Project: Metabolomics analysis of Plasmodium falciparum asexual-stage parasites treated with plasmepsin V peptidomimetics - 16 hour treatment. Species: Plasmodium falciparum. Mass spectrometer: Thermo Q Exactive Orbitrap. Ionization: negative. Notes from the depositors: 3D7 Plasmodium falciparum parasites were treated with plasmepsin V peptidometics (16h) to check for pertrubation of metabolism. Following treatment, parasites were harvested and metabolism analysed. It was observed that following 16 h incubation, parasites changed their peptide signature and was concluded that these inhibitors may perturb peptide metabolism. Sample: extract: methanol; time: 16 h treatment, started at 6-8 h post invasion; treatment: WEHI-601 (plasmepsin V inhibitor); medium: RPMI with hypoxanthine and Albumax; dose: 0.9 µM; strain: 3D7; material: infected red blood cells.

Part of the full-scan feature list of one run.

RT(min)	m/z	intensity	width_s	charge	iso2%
7.85	133.992	4.6e5	11	-	-
7.88	612.798	1.6e6	121	-	-
7.88	506.832	1.4e6	121	-	-
7.88	546.823	5.8e5	126	-	-
7.90	228.932	1.4e7	112	-	-
7.90	334.896	6.0e6	111	-	-
7.90	184.968	5.9e6	130	-	-
7.90	440.861	1.8e6	118	-	-
7.91	347.886	2.3e6	120	1	-
7.94	400.868	6.4e6	119	-	-
7.94	824.727	1.3e6	120	-	-
8.01	930.692	7.1e5	122	-	-
8.02	367.882	1.8e6	120	-	-
8.02	145.984	5.3e5	34	-	-
8.05	166.958	4.1e6	130	-	-
8.07	162.960	3.8e6	111	-	-
8.07	268.924	1.2e6	90	-	-
8.07	738.760	3.7e5	109	-	-
8.09	579.812	4.5e5	113	-	-
8.09	401.871	3.6e5	111	-	-
8.12	100.986	8.2e6	43	1	-
8.12	312.914	2.9e6	111	1	-
8.13	140.978	4.0e6	131	-	-
8.24	186.056	1.2e6	13	-	-
8.24	142.066	4.3e5	13	1	-
8.39	178.051	6.0e5	15	1	-
8.39	559.815	4.3e5	116	-	-
8.45	100.986	8.3e6	27	1	-
8.45	144.976	5.1e6	148	-	-
8.53	218.103	6.6e5	15	1	-
8.56	718.762	7.2e5	115	-	-
8.96	359.125	5.5e5	13	1	-
8.98	100.986	8.0e6	34	-	-
9.03	665.779	5.1e5	109	-	-
9.04	685.778	4.4e5	110	-	-
9.04	771.745	3.6e5	108	-	-
9.42	89.024	5.9e5	11	-	-
9.47	100.986	7.0e6	6	-	-
9.52	89.024	8.6e5	6	-	-
9.55	100.986	6.8e6	7	-	-
9.72	89.024	2.1e6	13	1	-
9.74	164.072	4.5e6	18	1	-
9.79	89.024	1.7e6	7	-	-
9.80	331.923	5.1e5	16	-	-
9.80	351.919	4.7e5	16	-	-
9.80	298.937	3.9e5	18	-	-
9.82	474.906	4.4e5	14	1	-
9.85	368.942	8.5e5	14	-	-
9.86	197.006	3.7e6	13	1	-
9.86	262.977	1.3e6	13	1	-
9.86	302.970	1.3e6	15	1	-
9.86	236.998	9.1e5	14	1	-
9.86	408.934	4.1e5	15	-	-
9.88	135.031	2.2e7	14	1	-
9.88	157.013	7.8e6	13	1	-
9.88	219.014	1.0e6	13	1	-
9.88	293.052	8.5e5	10	1	-
9.88	315.034	6.3e5	9	1	-
9.88	337.016	4.8e5	10	1	-
9.88	439.076	4.2e5	15	-	-
9.88	136.028	3.6e5	15	-	-
9.91	395.112	9.3e5	14	1	-
9.91	417.094	6.8e5	13	-	-
10.11	405.030	1.1e6	31	-	-
10.11	471.002	6.3e5	25	-	-
10.11	554.985	4.2e5	23	-	-
10.13	576.967	5.6e5	19	-	-
10.13	449.020	4.0e5	28	-	-
10.22	128.035	9.6e6	15	1	-
10.28	365.038	2.6e6	35	-	-
10.30	130.087	1.1e7	16	1	-
10.30	237.051	5.7e5	13	-	-
10.37	689.430	8.4e6	38	-	-
10.37	915.599	2.2e6	31	1	21
10.39	299.066	4.8e6	42	-	-
10.39	691.432	1.1e6	38	1	-
10.39	257.058	6.2e5	33	-	-
10.39	625.120	5.4e5	19	1	-
10.42	603.137	1.0e6	25	-	-
10.42	1017.336	4.0e5	7	1	-
10.43	690.433	3.5e6	37	-	-
10.43	463.260	5.3e5	19	-	-
10.45	343.056	2.5e6	41	-	-
10.45	520.157	6.9e5	20	-	-
10.45	300.070	5.3e5	28	-	-
10.47	758.258	4.8e5	15	-	-
10.47	448.180	4.1e5	15	-	-
10.48	237.124	1.3e6	9	-	-
10.48	521.152	4.5e5	15	-	-
10.50	259.073	3.0e7	24	1	5
10.50	237.111	2.3e6	16	-	-
10.50	237.045	1.9e6	6	-	-
10.50	499.169	1.9e6	18	1	-
10.50	237.145	5.2e5	9	-	-
10.50	136.007	4.9e5	10	-	-
10.51	475.190	3.3e7	13	1	10
10.51	497.172	1.6e7	17	-	-
10.51	519.154	3.0e6	19	-	-
10.51	303.063	1.8e6	23	-	-
10.51	93.973	5.1e5	11	-	-
10.53	237.091	4.0e8	17	1	4
10.53	995.354	5.0e5	15	1	-
10.53	184.098	4.1e5	13	-	-
10.54	299.092	1.0e7	16	1	-
10.54	735.272	2.5e6	13	1	25
10.54	713.291	1.9e6	11	1	23
10.54	951.391	6.2e5	8	1	-
10.56	498.175	3.9e6	17	-	-
10.56	757.256	1.3e6	16	-	-
10.56	277.084	1.2e6	23	-	-
10.56	478.191	5.9e5	13	-	-
10.56	259.129	4.6e5	14	-	-
10.56	93.973	4.5e5	6	-	-
10.56	973.372	3.8e5	6	-	-
10.57	237.059	1.8e6	8	-	-
10.57	779.237	5.3e5	6	-	-
10.59	237.044	1.3e6	5	-	-
10.59	581.155	4.5e5	17	-	-
10.59	237.145	4.2e5	5	-	-
10.59	301.088	3.6e5	18	-	-
10.63	237.051	9.0e5	6	-	-
10.66	625.119	4.0e5	11	1	-
10.69	146.046	1.0e6	14	-	-
10.69	405.030	7.1e5	10	1	-
10.69	322.069	3.6e5	6	-	-
10.71	740.496	1.1e6	13	1	-
10.73	471.002	4.2e5	10	-	-
10.79	178.072	9.5e5	15	1	-
10.79	140.978	8.5e5	77	-	-
10.80	130.087	8.7e6	16	1	-
10.80	514.325	7.5e6	20	1	5
10.80	184.968	1.3e6	72	-	-
10.87	162.960	6.3e5	87	-	-
10.90	146.966	1.1e6	15	-	-
10.98	100.986	2.9e6	24	-	-
10.98	440.861	8.8e5	60	1	4
10.98	506.832	7.6e5	59	-	-
10.98	824.728	5.9e5	43	1	-
10.98	484.851	3.7e5	64	1	3
11.00	400.868	2.3e6	62	1	-
11.00	294.904	1.8e6	73	-	-
11.00	612.798	7.7e5	54	1	-
11.01	367.882	6.1e5	50	1	-
11.08	347.886	8.0e5	49	1	-
11.14	228.932	2.7e6	90	-	-
11.14	188.939	2.4e6	101	-	-
11.14	334.896	1.8e6	73	-	-
11.14	206.950	1.3e6	106	-	-
11.14	312.915	7.1e5	80	-	-
11.14	232.026	4.2e5	15	-	-
11.17	188.036	4.5e5	15	1	8
11.19	148.044	3.3e6	15	1	5
11.24	203.083	1.4e6	18	-	-
11.38	100.986	1.9e6	12	-	-
11.54	166.054	2.2e6	185	-	-
11.66	222.099	4.5e5	16	1	-
12.06	149.046	5.7e5	21	-	-
12.08	116.072	2.2e6	16	1	-
12.21	177.041	4.9e6	28	1	2
12.22	114.056	7.6e5	6	-	-
12.29	226.165	5.1e5	183	-	-
12.30	114.056	1.1e6	5	1	-
12.35	451.329	4.1e6	148	1	-
12.35	290.088	1.1e6	21	1	-
12.43	100.986	6.8e5	5	-	-
12.43	236.078	5.0e5	15	1	-
12.53	287.052	1.6e6	16	1	3
12.64	135.030	2.9e6	18	1	1
12.64	513.329	2.4e6	148	-	-
12.64	739.499	7.8e5	178	-	-
12.64	253.087	6.6e5	14	1	5
12.64	320.093	6.3e5	14	1	-
12.68	222.098	8.0e5	15	1	1
12.76	677.499	8.4e5	176	1	11
12.77	180.067	5.3e6	16	1	1
12.79	383.123	5.1e5	13	1	-
12.80	242.041	6.2e5	20	-	-
12.82	179.056	7.8e6	29	1	1
12.82	191.056	1.4e6	15	1	2
12.82	202.049	1.3e6	19	1	-
12.82	308.013	3.8e5	22	1	-
13.15	290.088	1.7e6	15	1	3
13.21	204.913	6.8e5	32	-	-
13.31	138.942	3.8e5	37	-	-
13.33	220.887	7.4e5	25	1	13
13.46	236.861	4.1e5	26	-	-
13.47	346.056	2.4e6	14	1	2
13.50	165.020	2.0e6	96	-	-
13.54	96.970	3.6e5	5	-	-
13.57	700.060	5.8e5	15	1	14
13.57	756.027	4.0e5	12	1	19
13.58	662.103	1.1e7	13	1	6
13.58	540.052	2.0e6	14	-	-
13.58	578.010	5.5e5	13	1	14
13.63	541.055	3.8e5	15	1	-
13.65	98.967	9.9e5	4	-	-
13.70	219.028	5.8e5	16	1	-
13.70	698.081	3.9e5	13	1	-
13.71	181.072	1.5e7	18	1	1
13.71	96.970	4.3e6	6	-	-
13.71	98.967	1.8e6	4	-	-
13.73	377.130	4.5e5	15	-	-
13.73	255.004	3.7e5	12	-	-
13.79	195.051	1.3e7	24	1	2
13.82	96.970	9.2e6	7	-	-
13.84	217.048	3.5e7	15	1	34
13.84	165.041	1.8e6	14	1	-
13.85	197.808	2.3e6	4	-	-
13.85	195.811	1.7e6	4	-	-
13.85	199.805	1.0e6	4	-	-
13.87	471.105	5.5e5	15	1	-
13.88	96.970	1.1e7	4	-	-
13.92	197.808	1.1e6	4	-	-
13.92	334.694	4.8e5	18	-	-
13.92	199.805	4.6e5	7	-	-
13.92	507.082	4.0e5	13	1	37
13.93	373.210	4.1e5	16	1	-
14.01	275.054	3.5e6	17	1	32
14.01	108.902	2.5e6	19	-	-
14.01	332.697	6.3e5	17	-	-
14.01	182.835	4.6e5	23	-	-
14.01	166.028	4.0e5	11	-	-
14.01	260.761	3.9e5	20	-	-
14.01	256.767	3.6e5	21	-	-
14.03	96.970	1.4e7	18	-	-
14.03	98.967	5.6e6	17	-	-
14.03	258.764	5.8e5	23	-	-
14.03	112.896	3.8e5	24	-	-
14.04	245.078	1.1e6	14	1	-
14.06	191.056	4.6e5	15	1	-
14.07	184.832	4.8e5	22	-	-
14.09	130.051	1.4e6	15	-	-
14.11	98.967	5.5e6	9	-	-
14.11	261.138	2.0e6	38	1	31
14.11	110.899	1.7e6	25	-	-
14.11	275.088	7.2e5	11	1	-
14.11	170.833	3.6e5	12	-	-
14.12	215.033	7.8e7	16	1	33
14.12	713.476	3.8e6	19	1	41
14.12	488.309	2.9e6	51	-	-
14.15	134.926	1.1e6	32	-	-
14.17	487.306	1.1e7	51	-	-
14.17	489.303	3.7e6	51	1	6
14.17	88.040	9.0e5	8	-	-
14.17	215.011	6.1e5	14	-	-
14.17	134.895	5.4e5	42	-	-
14.18	90.936	7.6e5	32	-	-
14.18	152.535	7.2e5	14	-	-
14.18	166.039	5.6e5	15	-	-
14.18	215.067	5.3e5	8	-	-
14.18	136.923	4.9e5	31	-	-
14.18	380.009	4.7e5	12	-	-
14.20	306.077	2.0e7	15	1	4
14.20	344.033	1.8e6	16	1	13
14.20	417.965	3.6e5	14	-	-
14.20	272.089	3.5e5	12	1	-
14.22	89.024	6.1e5	16	-	-
14.22	215.016	3.9e5	13	-	-
14.25	130.062	2.7e6	16	1	-
14.25	203.995	5.5e5	13	-	-
14.26	88.040	1.2e6	8	1	-
14.32	168.018	6.5e5	14	1	7
14.32	230.018	4.7e5	13	-	-
14.37	118.051	1.5e6	14	1	-
14.37	298.115	1.5e6	14	1	3
14.39	244.059	1.9e6	14	1	-
14.39	182.059	6.8e5	13	1	-
14.45	154.062	3.0e6	30	-	-
14.45	95.986	9.2e5	14	1	-
14.53	89.024	7.6e5	15	-	-
14.56	195.051	1.7e6	15	1	1
14.56	247.094	6.2e5	13	1	-
14.58	334.126	5.1e5	29	-	-
14.61	239.968	1.3e6	14	1	13
14.61	89.024	9.8e5	5	-	-
14.61	331.055	4.0e5	9	1	-
14.62	146.046	2.5e7	14	1	1
14.62	184.002	6.4e6	14	1	8
14.62	321.914	1.1e6	14	1	23
14.66	128.035	1.5e6	17	-	-
14.67	364.065	6.8e5	13	-	-
14.67	283.958	6.6e5	14	-	-
14.69	89.024	1.2e6	3	1	-
14.69	359.120	4.6e5	17	1	-
14.70	113.024	8.8e5	26	1	-
14.70	143.035	5.3e5	31	1	-
14.72	161.046	8.7e5	28	-	-
14.72	158.970	7.1e5	20	-	-
14.72	119.035	6.5e5	28	-	-
14.72	261.002	4.8e5	20	1	12
14.73	179.056	3.4e6	29	1	-
14.73	156.991	5.8e5	20	1	-
14.75	101.024	6.5e5	28	-	-
14.75	168.991	3.6e5	19	-	-
14.77	89.024	1.2e6	16	-	-
14.77	217.012	5.8e5	18	1	-
14.78	325.125	8.8e6	13	1	3
14.81	145.062	3.4e7	15	1	1
14.81	280.995	3.6e5	10	-	-
14.83	127.051	1.2e6	15	1	-
14.83	452.332	1.1e6	174	-	-
14.84	183.018	6.0e6	15	1	7
14.84	245.018	2.5e6	14	1	7
14.84	513.329	1.7e6	182	-	-
14.84	320.930	1.5e6	14	1	24
14.84	282.974	1.5e6	15	1	16
14.84	420.886	6.0e5	15	-	-
14.84	329.087	5.5e5	11	1	5
14.84	382.931	4.2e5	14	-	-
14.84	367.043	3.9e5	10	1	17
14.86	238.984	2.0e6	13	1	16
14.89	451.329	3.9e6	174	-	-
14.92	139.976	1.7e6	9	-	-
14.98	171.007	2.3e6	14	1	-
14.98	225.953	5.7e5	13	1	14
15.00	132.030	4.8e6	14	1	-
15.00	169.986	1.5e6	13	1	8
15.00	307.898	5.3e5	11	-	-
15.02	429.058	7.4e5	13	1	-
15.02	208.962	6.3e5	13	-	-
15.13	95.986	1.4e6	5	-	-
15.14	231.003	8.1e5	15	1	-
15.16	306.914	6.0e5	14	-	-
15.17	169.002	1.4e6	14	1	-
15.17	268.958	4.5e5	15	-	-
15.19	131.046	5.1e6	15	1	1
15.19	224.969	6.0e5	14	-	-
15.19	113.036	4.8e5	14	-	-
15.21	220.887	3.7e5	96	-	-
15.25	606.075	4.4e5	15	1	-
15.25	124.007	4.3e5	14	-	-
15.29	216.916	2.5e6	68	-	-
15.29	400.816	5.9e5	58	-	-
15.30	739.499	6.0e5	228	-	-
15.36	154.916	8.2e6	69	-	-
15.36	95.986	1.8e6	9	-	-
15.36	156.914	1.3e6	61	-	-
15.36	574.686	4.5e5	56	-	-
15.36	218.914	4.1e5	66	-	-
15.36	261.038	3.6e5	14	-	-
15.38	259.022	1.0e6	13	1	-
15.38	300.860	6.9e5	63	-	-
15.38	674.644	4.7e5	53	-	-
15.38	384.996	4.4e5	14	-	-
15.40	139.976	1.9e6	28	-	-
15.40	677.499	9.4e5	144	1	12
15.40	376.771	8.4e5	57	1	-
15.40	512.685	6.7e5	55	1	-
15.40	426.022	6.1e5	19	1	-
15.41	398.818	1.9e6	60	-	-
15.41	347.040	1.5e6	13	1	-
15.41	474.729	8.5e5	53	-	-
15.43	198.905	6.7e6	70	-	-
15.43	298.862	3.0e6	62	-	-
15.43	162.948	1.4e6	95	-	-
15.43	536.730	1.1e6	55	-	-
15.44	116.960	2.3e7	105	-	-
15.44	160.950	1.8e7	101	-	-
15.44	436.774	3.0e6	56	-	-
15.44	374.773	2.3e6	57	-	-
15.46	236.861	1.9e7	64	1	22
15.46	336.818	5.7e6	60	-	-
15.46	292.828	2.8e6	60	-	-
15.46	438.772	1.1e6	58	-	-
15.46	177.932	4.5e5	49	-	-
15.48	294.826	8.0e5	57	-	-
15.48	168.991	5.4e5	13	-	-
15.48	96.970	4.1e5	15	-	-
15.48	476.728	4.0e5	56	-	-
15.49	498.774	5.8e5	53	-	-
15.49	538.728	5.3e5	56	-	-
15.49	514.683	3.8e5	53	-	-
15.51	338.816	1.8e6	58	-	-
15.52	118.958	1.7e6	102	-	-
15.52	229.083	8.0e5	15	-	-
15.54	254.872	1.1e6	61	-	-
15.54	360.862	5.0e5	61	1	-
15.54	432.738	3.7e5	52	-	-
15.55	104.035	1.1e6	6	-	-
15.55	430.740	7.6e5	58	-	-
15.55	636.688	6.8e5	56	1	56
15.55	161.953	5.3e5	81	-	-
15.57	117.963	3.6e5	70	-	-
15.59	260.906	2.9e6	68	-	-
15.59	117.019	4.4e5	13	-	-
15.60	147.030	4.0e6	14	1	-
15.62	95.986	1.6e6	9	1	-
15.62	172.926	9.4e5	66	-	-
15.62	129.019	5.0e5	14	-	-
15.63	174.088	3.6e5	14	-	-
15.65	200.903	1.0e6	69	-	-
15.68	104.035	1.9e6	8	1	-
15.70	262.903	4.3e5	69	-	-
15.73	203.992	4.1e5	17	-	-
15.84	96.970	8.1e5	4	-	-
15.95	472.750	4.3e5	30	-	-
15.97	410.748	4.4e5	24	-	-
15.98	96.970	9.7e6	5	-	-
15.98	328.804	6.1e5	22	-	-
16.00	274.836	8.7e5	19	-	-
